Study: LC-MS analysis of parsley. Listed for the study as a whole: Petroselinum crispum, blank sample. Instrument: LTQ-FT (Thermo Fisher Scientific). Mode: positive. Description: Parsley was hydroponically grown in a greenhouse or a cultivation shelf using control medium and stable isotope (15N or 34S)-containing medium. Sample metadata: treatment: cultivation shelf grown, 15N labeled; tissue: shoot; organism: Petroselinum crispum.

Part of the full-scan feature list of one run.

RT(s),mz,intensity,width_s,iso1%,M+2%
2696,690.5678,1.5e4,21,-,-
2698,577.1792,1.2e5,16,16,-
2698,493.1337,9.9e4,22,14,-
2698,651.1591,5.4e4,12,24,-
2698,965.2576,3.9e4,18,44,-
2698,514.1947,2.2e4,18,29,74
2698,453.1414,2.1e4,18,-,-
2698,498.1114,1.8e4,12,51,-
2698,963.2826,1.8e4,20,47,-
2698,519.1159,1.5e4,17,-,-
2698,777.2188,1.5e4,16,40,-
2700,995.2165,9.8e4,16,30,11
2700,535.1110,4.6e4,12,21,-
2700,979.2571,2.6e4,18,39,18
2700,532.2055,2.3e4,20,25,-
2700,365.2317,1.8e4,16,-,-
2700,1137.3039,1.5e4,12,-,-
2702,523.3506,3.3e4,14,22,-
2702,525.0722,2.6e4,26,-,-
2702,819.2666,1.6e4,12,52,-
2702,349.1193,1.5e4,16,-,-
2704,565.0893,2.0e4,38,-,-
2705,668.2778,4.6e4,12,-,-
2705,271.0609,4.5e4,8,-,-
2705,433.1160,3.8e4,26,-,-
2705,613.8280,1.7e4,12,-,-
2707,615.2271,2.0e4,24,-,-
2707,559.1861,1.9e4,14,-,-
2709,1171.3678,3.0e4,10,54,20
2709,569.1702,2.1e4,24,-,-
2711,450.2006,2.3e4,16,-,-
2711,557.2464,2.1e4,24,-,-
2711,567.1778,1.5e4,22,-,-
2714,557.2254,4.9e4,10,-,-
2714,282.8330,2.1e4,24,-,-
2714,614.7382,1.7e4,59,-,-
2714,613.8451,1.7e4,28,-,-
2714,552.4642,1.6e4,8,-,-
2714,1120.6006,1.6e4,57,-,-
2714,612.6437,1.6e4,57,-,-
2716,561.1702,9.5e4,20,-,-
2716,569.1962,8.7e4,20,-,-
2716,561.1851,4.9e4,22,-,-
2716,557.2564,4.7e4,16,-,-
2716,569.1808,4.5e4,22,-,-
2716,567.1715,4.4e4,16,-,-
2716,557.2394,4.2e4,14,-,-
2716,573.2980,4.0e4,14,-,-
2716,565.2146,2.3e4,24,21,-
2716,573.2699,1.8e4,20,-,-
2716,562.9504,1.7e4,57,-,-
2716,565.2377,1.7e4,24,27,-
2716,565.2454,1.6e4,24,27,-
2717,566.1748,1.1e5,14,14,-
2717,113.0340,6.4e4,20,-,-
2717,697.2069,5.7e4,18,27,-
2717,564.1536,5.2e4,14,-,-
2717,1130.2319,3.0e4,22,62,-
2717,567.5323,2.4e4,22,-,-
2717,562.7970,2.0e4,22,-,-
2717,964.8191,2.0e4,59,-,-
2717,962.2374,1.9e4,57,-,-
2717,561.1940,1.9e4,47,-,-
2717,552.4588,1.8e4,18,-,-
2717,1129.1614,1.8e4,22,106,-
2717,750.2008,1.7e4,57,-,-
2717,967.4149,1.6e4,59,-,-
2719,561.1580,7.9e4,12,34,34
2719,569.2088,7.3e4,12,25,-
2719,565.0082,4.5e4,22,25,-
2719,565.3006,4.4e4,26,25,-
2719,561.1448,3.6e4,8,49,-
2719,565.1070,3.3e4,22,19,-
2719,188.2778,2.2e4,10,-,-
2719,581.5385,2.0e4,16,-,-
2719,843.0917,1.9e4,64,-,-
2719,565.0956,1.8e4,26,25,-
2719,690.5715,1.8e4,16,-,-
2719,565.2300,1.7e4,24,27,-
2719,565.2416,1.6e4,24,26,-
2719,526.1558,1.6e4,20,-,-
2719,565.0681,1.5e4,22,74,-
2719,570.2275,1.5e4,10,-,-
2719,747.0836,1.4e4,62,-,-
2719,959.6694,1.4e4,57,-,-
2721,573.3115,4.9e4,20,-,-
2721,573.2806,4.5e4,18,-,-
2721,557.2112,2.9e4,16,30,-
2721,573.3281,2.8e4,18,37,-
2721,573.2905,2.5e4,16,-,-
2721,613.8561,1.9e4,20,-,-
2721,581.5510,1.8e4,10,-,-
2721,552.4750,1.8e4,16,-,-
2721,526.1654,1.7e4,14,-,-
2721,649.9671,1.6e4,10,-,-
2721,690.5850,1.6e4,20,-,-
2721,565.2879,1.4e4,18,-,-
2724,566.1755,7.0e4,12,21,-
2724,1129.2570,5.8e4,24,69,-
2724,1129.1886,4.8e4,24,55,20
2724,557.2271,4.4e4,12,28,-
2724,1129.3761,4.3e4,24,60,18
2724,376.6676,2.0e4,24,-,-
2724,510.2959,1.6e4,12,-,-
2724,552.4658,1.5e4,20,-,-
2726,1129.2321,6.2e4,24,-,-
2726,512.3108,1.5e4,8,-,-
2728,717.3003,3.3e4,12,29,-
2728,416.2675,2.8e4,14,22,-
2730,388.1994,2.0e4,16,-,-
2730,981.3396,1.8e4,12,57,-
2731,681.1735,3.3e4,14,24,-
2731,475.2211,3.2e4,19,13,-
2733,434.2050,2.5e4,15,16,-
2735,360.1674,4.6e4,15,13,-
2735,609.2233,3.2e4,17,25,-
2735,474.2006,2.5e4,21,22,-
2735,725.1645,1.7e4,17,26,-
2735,653.2505,1.5e4,10,31,-
2738,993.2990,1.3e5,15,28,-
2738,611.2385,7.8e4,13,22,-
2740,903.2286,6.7e4,13,28,-
2740,581.1907,5.3e4,11,16,-
2740,853.2483,3.9e4,11,28,-
2740,393.1203,2.6e4,15,19,-
2740,677.1985,2.4e4,13,29,-
2740,616.2292,2.0e4,13,14,-
2742,467.0980,4.5e4,17,13,-
2742,803.2462,4.4e4,11,25,-
2744,771.4071,5.0e4,16,21,6
2744,657.2650,4.1e4,18,17,-
2744,674.2923,2.2e4,20,28,-
2747,783.2048,5.4e4,20,22,-
2749,883.2577,1.2e5,11,21,4
2749,503.3244,2.1e4,13,22,-
2751,697.2698,1.1e5,16,21,5
2751,463.1261,8.4e4,13,9,-
2751,541.2129,4.7e4,16,17,-
2751,437.1889,2.2e4,11,12,-
2751,698.2881,1.8e4,22,-,-
2751,681.2752,1.7e4,16,27,-
2753,595.1837,4.9e4,16,25,-
2753,449.1104,3.9e4,13,10,-
2753,513.2574,2.5e4,13,12,-
2753,562.2168,1.5e4,13,18,-
2755,307.1034,1.2e5,20,7,-
2755,301.0719,4.5e4,16,-,-
2758,545.2084,1.9e4,13,22,-
2760,488.1792,7.4e4,23,12,-
2760,699.3846,4.6e4,14,18,-
2760,354.1774,1.8e4,16,10,-
2762,589.1951,4.4e4,14,20,-
2765,903.2271,7.0e4,14,22,6
2765,399.2165,2.1e4,14,18,-
2767,388.1621,3.1e4,16,8,-
2767,438.2357,1.7e4,16,14,-
2769,813.2148,3.8e4,11,26,-
2769,845.4456,3.2e4,15,28,-
2769,417.1779,1.4e4,22,17,-
2771,404.1574,1.8e4,22,-,-
2778,119.0363,1.9e4,6,-,-
2780,502.2898,2.6e4,17,14,-
2780,456.2472,1.5e4,15,-,-
2782,301.0720,1.3e5,13,11,-
2782,428.2157,3.5e4,13,12,-
2782,1189.2431,3.1e4,15,54,18
2782,596.1879,3.0e4,21,17,-
2782,690.1193,2.0e4,19,28,-
2782,529.2141,1.6e4,17,23,-
2784,595.0028,1.9e4,17,25,-
2784,595.3253,1.8e4,17,28,-
2788,374.2274,3.4e4,7,-,-
2793,418.2819,8.2e4,13,12,-
2793,523.3511,5.2e4,19,19,-
2793,449.1103,3.7e4,13,14,-
2793,434.2046,1.8e4,34,-,-
2795,729.2811,3.0e4,18,25,-
2795,492.2471,2.4e4,22,19,-
2795,459.1651,2.3e4,13,21,-
2797,639.2641,3.0e4,39,26,-
2797,591.3415,2.2e4,20,19,-
2799,857.4091,1.6e4,18,35,-
2801,477.1420,4.5e4,18,13,-
2804,737.2351,3.3e4,14,26,5
2806,476.2515,4.8e4,14,14,-
2806,609.3520,4.3e4,16,17,-
2808,651.1356,8.2e4,18,29,7
2808,841.2467,3.4e4,11,28,-
2808,566.3205,2.1e4,16,17,-
2810,845.4451,2.7e4,14,-,-
2810,683.2540,2.3e4,16,-,-
2815,479.1206,9.1e4,14,13,-
2817,451.0889,1.1e5,18,11,-
2817,395.1927,4.9e4,16,8,-
2820,525.3656,9.2e4,14,15,-
2820,697.1649,5.5e4,14,18,4
2820,459.1518,2.2e4,16,12,-
2820,769.3904,2.1e4,18,-,-
2822,377.1505,7.6e4,14,10,-
2822,667.1543,7.0e4,27,17,-
2824,823.2707,8.7e4,13,25,5
2826,903.2266,1.5e4,14,29,-
2829,434.2036,1.1e5,16,10,-
2829,723.1444,6.7e4,16,18,-
2829,399.1666,5.4e4,16,12,-
2829,455.1336,2.2e4,18,14,-
2833,697.2698,3.2e4,20,29,-
2833,589.3259,1.6e4,30,-,-
2835,721.2468,5.4e4,14,26,-
2835,705.2724,5.0e4,14,24,-
2835,464.2514,4.9e4,14,11,-
2835,906.3658,1.7e4,11,-,-
2838,681.1725,9.4e4,13,20,4
2838,710.2509,3.4e4,14,79,-
2838,680.2787,2.1e4,16,-,-
2838,525.2184,1.8e4,18,26,-
2840,728.3496,4.5e4,16,31,-
2842,321.0832,5.4e4,7,8,-
2844,469.2316,8.5e4,15,16,-
2844,954.4907,5.6e4,11,26,-
2844,507.1884,3.8e4,17,17,-
2844,496.1918,1.8e4,11,42,-
2844,568.1503,1.5e4,13,-,-
2846,514.2906,5.6e4,10,12,-
2846,807.3240,5.4e4,11,24,-
2846,453.1196,4.9e4,12,-,-
2846,677.1858,3.2e4,11,-,-
2846,669.2787,1.9e4,12,24,-
2848,572.3332,2.1e4,10,-,-
2848,544.3016,2.1e4,12,20,-
2850,519.1184,2.8e4,45,-,-
2852,641.2833,5.9e4,17,-,-
2852,641.3049,5.5e4,17,-,-
2852,661.3124,5.2e4,26,-,-
2854,216.6115,1.0e5,15,-,-
2854,118.8040,7.8e4,8,-,-
2854,641.2661,4.3e4,28,-,-
2854,653.2063,3.8e4,8,-,-
2856,118.8047,9.5e4,15,-,-
2856,216.5024,7.1e4,17,-,-
2856,650.9708,3.3e4,26,101,-
2856,613.8185,3.0e4,21,-,-
2856,690.5416,2.8e4,19,-,-
2856,145.4659,2.7e4,15,-,-
2856,650.9329,1.8e4,32,-,-
2859,130.2341,1.2e5,21,-,-
2859,645.1967,1.0e5,17,-,-
2859,118.9046,8.7e4,19,-,-
2859,651.0842,7.3e4,26,-,-
2859,130.2333,6.1e4,24,-,-
2859,130.4761,5.2e4,19,-,-
2859,100.5212,5.2e4,17,-,-
2859,651.0586,5.1e4,26,-,-
2859,217.2830,5.0e4,21,-,-
2859,296.9599,4.9e4,17,-,-
2859,216.9411,4.8e4,20,-,-
2859,651.0484,4.6e4,26,-,-
2859,651.0431,4.4e4,28,-,-
2859,658.2497,4.1e4,15,-,-
2859,651.0327,3.9e4,28,72,-
2859,145.3665,3.6e4,19,-,-
2859,651.0279,3.6e4,28,78,-
2859,440.5693,3.6e4,17,-,-
2859,651.0226,3.5e4,28,82,-
2859,651.0074,3.4e4,28,-,-
2859,171.0908,3.4e4,19,-,-
2859,643.2324,3.3e4,11,-,-
2859,163.1072,3.2e4,22,-,-
2859,690.5572,3.1e4,23,-,-
2859,750.2008,3.1e4,55,-,-
2859,100.5455,3.1e4,13,-,-
2859,962.2377,3.1e4,89,-,-
2859,1251.0443,3.0e4,13,-,-
2859,439.6654,2.9e4,15,-,-
2859,655.2115,2.9e4,21,-,-
2859,145.3654,2.9e4,17,-,-
2859,649.9388,2.8e4,24,-,-
2859,651.0025,2.8e4,28,103,-
2859,650.9873,2.7e4,28,113,-
2859,1243.7112,2.7e4,13,-,-
2859,145.4171,2.7e4,11,-,-
2859,552.4509,2.6e4,26,-,-
2859,650.9922,2.6e4,28,110,-
2859,650.3452,2.6e4,22,-,-
2859,644.2080,2.5e4,21,-,-
2859,145.4153,2.5e4,15,-,-
2859,1127.6294,2.5e4,38,-,-
2859,258.3540,2.4e4,13,-,-
2859,748.6388,2.4e4,53,-,-
2859,441.9584,2.3e4,15,-,-
2859,651.3683,2.1e4,24,-,-
2859,262.7812,2.1e4,15,-,-
2859,100.5686,2.1e4,11,-,-
2859,650.9378,2.1e4,28,90,-
2859,480.3903,2.0e4,26,-,-
2859,563.8346,1.9e4,17,-,-
2859,650.9225,1.9e4,30,99,-
2859,650.9175,1.9e4,28,93,-
2859,360.1275,1.7e4,17,-,-
2859,650.8938,1.6e4,28,113,-
2861,297.0417,1.0e5,19,-,-
2861,217.1734,9.4e4,19,-,-
2861,162.7321,8.6e4,11,-,-
2861,108.5577,8.6e4,19,-,-
2861,297.2506,8.5e4,19,-,-
2861,360.5009,8.3e4,19,-,-
2861,100.4978,8.2e4,17,-,-
2861,130.0349,8.2e4,15,-,-
2861,100.4973,7.4e4,17,-,-
2861,187.3090,7.2e4,17,-,-
2861,297.0049,7.1e4,19,-,-
2861,187.1441,6.3e4,15,-,-
2861,656.2275,6.2e4,21,-,-
2861,1266.0502,5.8e4,11,-,-
2861,162.9816,5.7e4,22,-,-
2861,324.8280,5.5e4,13,-,-
2861,653.1226,5.5e4,34,-,-
2861,649.1346,5.3e4,21,-,-
2861,100.4734,5.1e4,19,-,-
2861,296.8782,4.9e4,19,-,-
2861,258.8278,4.8e4,13,-,-
2861,360.3141,4.7e4,19,-,-
2861,654.3129,4.6e4,34,-,-
2861,216.8301,4.5e4,19,-,-
2861,1251.0839,4.3e4,13,-,-
2861,129.9948,4.3e4,15,-,-
2861,437.8341,4.0e4,15,-,-
2861,296.8332,3.9e4,19,-,-
2861,648.0268,3.9e4,36,-,-
2861,360.6214,3.9e4,17,-,-
2861,262.4576,3.8e4,15,-,-
2861,216.2803,3.8e4,15,-,-
2861,297.1687,3.8e4,17,-,-
2861,360.7421,3.8e4,19,-,-
2861,262.2918,3.7e4,17,-,-
2861,129.9549,3.7e4,15,-,-
2861,297.0868,3.7e4,19,-,-
2861,186.9797,3.7e4,15,-,-
2861,100.4496,3.6e4,19,-,-
2861,130.5163,3.6e4,16,-,-
2861,145.2675,3.6e4,17,-,-
2861,649.9602,3.6e4,30,-,-
2861,145.3155,3.5e4,15,-,-
2861,258.9865,3.5e4,13,-,-
2861,118.6709,3.5e4,15,-,-
2861,517.7156,3.4e4,89,-,-
2861,171.1601,3.3e4,19,-,-
2861,613.8308,3.3e4,24,-,-
2861,614.7385,3.2e4,48,-,-
2861,641.2486,3.1e4,22,-,-
2861,186.7303,3.1e4,15,-,-
2861,519.2101,3.0e4,88,-,-
2861,661.3722,3.0e4,24,-,-
2861,659.2740,2.9e4,11,-,-
2861,271.2357,2.9e4,15,-,-
2861,262.1257,2.9e4,13,-,-
2861,441.0330,2.9e4,13,-,-
2861,108.3902,2.9e4,15,-,-
2861,612.6434,2.8e4,38,-,-
2861,162.5419,2.8e4,15,-,-
2861,163.1057,2.7e4,21,-,-
2861,562.0705,2.7e4,89,-,-
2861,144.3454,2.6e4,9,-,-
2861,270.8881,2.6e4,15,-,-
2861,216.5039,2.5e4,16,-,-
2861,675.7472,2.4e4,86,-,-
2861,677.0203,2.4e4,49,-,-
2861,108.6689,2.4e4,22,-,-
2861,162.4806,2.3e4,15,-,-
2861,651.3734,2.3e4,24,-,-
2861,561.1937,2.2e4,89,-,-
2861,145.5174,2.2e4,9,-,-
2861,1122.3480,2.2e4,36,-,-
2861,144.1488,2.2e4,13,-,-
2861,258.8244,2.1e4,15,-,-
2861,1353.3906,2.1e4,13,-,-
2861,1353.4924,2.1e4,9,-,-
2861,652.2279,2.1e4,24,-,-
2861,130.0339,2.1e4,11,-,-
2861,145.4164,2.0e4,19,-,-
2861,481.1321,1.9e4,38,-,-
2861,847.0658,1.9e4,34,-,-
2861,1125.8638,1.9e4,38,-,-
2861,162.4818,1.9e4,13,-,-
2861,171.1057,1.8e4,19,-,-
2861,650.9010,1.8e4,28,99,-
2861,650.9117,1.7e4,28,99,-
2863,108.5571,1.2e5,20,-,-
2863,162.6679,1.2e5,24,-,-
2863,186.8953,1.1e5,15,-,-
2863,217.6151,1.1e5,13,-,-
2863,360.1937,1.1e5,19,-,-
2863,439.1979,9.0e4,13,-,-
2863,439.6546,8.7e4,17,-,-
2863,360.8628,7.5e4,19,-,-
2863,324.8333,7.3e4,15,-,-
2863,118.7042,6.9e4,17,-,-
2863,162.9830,6.5e4,15,-,-
2863,100.5217,6.3e4,17,-,-
2863,100.4729,6.1e4,17,-,-
